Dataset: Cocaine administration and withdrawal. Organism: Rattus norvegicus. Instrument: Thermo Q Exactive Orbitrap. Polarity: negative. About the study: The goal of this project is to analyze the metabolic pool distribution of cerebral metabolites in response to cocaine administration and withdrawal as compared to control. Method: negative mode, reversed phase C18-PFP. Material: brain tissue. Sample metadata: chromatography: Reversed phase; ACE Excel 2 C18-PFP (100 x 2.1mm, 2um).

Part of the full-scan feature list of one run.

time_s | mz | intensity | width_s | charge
122 | 416.1 | 4.1e4 | 2 | 1
122 | 173.0 | 2.7e4 | 2 | -
122 | 174.0 | 1.1e4 | 3 | -
122 | 312.2 | 6.8e3 | 2 | -
122 | 179.0 | 1.5e4 | 2 | -
122 | 438.0 | 1.3e4 | 3 | -
122 | 311.1 | 1.2e4 | 2 | -
122 | 135.0 | 9.6e3 | 3 | -
122 | 810.1 | 9.1e3 | 3 | 1
122 | 257.3 | 8.5e3 | 3 | -
122 | 450.2 | 7.2e3 | 2 | -
123 | 754.1 | 2.9e4 | 2 | 1
123 | 411.2 | 1.9e4 | 2 | 1
123 | 337.1 | 1.6e4 | 2 | 1
123 | 406.3 | 1.1e4 | 2 | 1
123 | 776.3 | 9.8e3 | 2 | -
123 | 952.1 | 7.7e3 | 2 | 1
123 | 430.2 | 6.5e3 | 2 | -
123 | 494.0 | 6.3e3 | 3 | -
123 | 622.2 | 6.3e3 | 2 | 1
123 | 777.1 | 4.4e4 | 2 | 1
123 | 540.2 | 2.6e4 | 2 | 1
123 | 930.1 | 1.0e4 | 2 | 1
123 | 616.2 | 8.3e3 | 3 | -
124 | 182.0 | 2.5e4 | 2 | -
124 | 217.2 | 7.0e3 | 2 | -
124 | 138.1 | 6.6e3 | 3 | -
124 | 486.3 | 6.2e3 | 2 | 1
124 | 680.3 | 4.3e4 | 2 | -
124 | 549.2 | 2.4e4 | 2 | 1
124 | 502.1 | 1.3e4 | 2 | 1
124 | 420.3 | 9.5e3 | 2 | -
124 | 740.0 | 9.1e3 | 4 | -
124 | 129.1 | 8.7e3 | 3 | -
124 | 261.2 | 6.3e3 | 2 | -
125 | 766.1 | 3.5e4 | 3 | 1
125 | 395.1 | 2.5e4 | 2 | 1
125 | 455.3 | 1.4e4 | 2 | 1
125 | 722.0 | 1.3e4 | 3 | -
125 | 201.2 | 1.2e4 | 2 | -
125 | 267.2 | 8.0e3 | 3 | 1
125 | 484.2 | 7.5e3 | 2 | -
125 | 221.2 | 1.2e4 | 2 | -
125 | 348.0 | 1.1e4 | 3 | -
125 | 434.2 | 7.8e3 | 2 | -
125 | 584.0 | 6.7e3 | 3 | -
125 | 424.1 | 6.4e3 | 3 | -
125 | 722.6 | 6.0e3 | 3 | -
126 | 675.2 | 2.3e4 | 2 | 1
126 | 537.1 | 1.4e4 | 3 | 1
126 | 164.0 | 1.3e4 | 3 | -
126 | 677.2 | 9.9e3 | 2 | 1
126 | 314.2 | 6.3e3 | 2 | -
126 | 866.9 | 6.1e3 | 4 | -
126 | 363.2 | 2.8e4 | 2 | 1
126 | 260.1 | 2.6e4 | 2 | -
126 | 864.0 | 2.4e4 | 2 | 1
126 | 236.1 | 2.2e4 | 2 | 1
126 | 652.4 | 1.1e4 | 3 | -
126 | 399.1 | 7.9e3 | 2 | -
126 | 863.3 | 6.9e3 | 4 | -
126 | 477.1 | 8.6e3 | 2 | -
127 | 288.2 | 3.5e4 | 3 | 1
127 | 545.0 | 1.7e4 | 1 | -
127 | 615.0 | 1.2e4 | 3 | -
127 | 719.9 | 8.6e3 | 5 | -
127 | 577.2 | 8.3e3 | 2 | -
127 | 616.3 | 7.8e3 | 2 | -
127 | 518.2 | 4.9e4 | 2 | 1
127 | 682.3 | 1.4e4 | 5 | -
127 | 558.0 | 1.1e4 | 3 | 1
127 | 617.2 | 7.1e3 | 5 | -
128 | 874.9 | 3.5e4 | 2 | 1
128 | 796.1 | 3.2e4 | 3 | 1
128 | 598.1 | 2.6e4 | 2 | -
128 | 943.9 | 1.8e4 | 2 | 1
128 | 153.1 | 1.3e4 | 2 | -
128 | 735.3 | 1.2e4 | 2 | 1
128 | 744.1 | 9.1e3 | 3 | -
128 | 671.9 | 8.4e3 | 3 | -
128 | 759.1 | 8.2e3 | 3 | -
128 | 387.1 | 6.5e3 | 6 | -
128 | 737.3 | 6.5e3 | 2 | -
128 | 942.9 | 6.4e3 | 3 | -
128 | 726.9 | 4.6e4 | 2 | 1
128 | 194.1 | 3.7e4 | 2 | -
128 | 751.8 | 3.4e4 | 2 | -
128 | 721.5 | 3.3e4 | 3 | -
128 | 603.9 | 3.0e4 | 2 | 1
128 | 392.2 | 1.9e4 | 2 | 1
128 | 524.1 | 1.8e4 | 2 | -
128 | 587.4 | 1.6e4 | 2 | -
128 | 454.1 | 1.1e4 | 2 | -
128 | 795.0 | 1.1e4 | 2 | -
128 | 315.2 | 1.0e4 | 2 | -
128 | 378.2 | 9.4e3 | 3 | -
128 | 810.8 | 8.7e3 | 5 | -
128 | 254.2 | 8.5e3 | 3 | -
128 | 953.7 | 8.0e3 | 2 | 1
128 | 283.2 | 7.9e3 | 3 | -
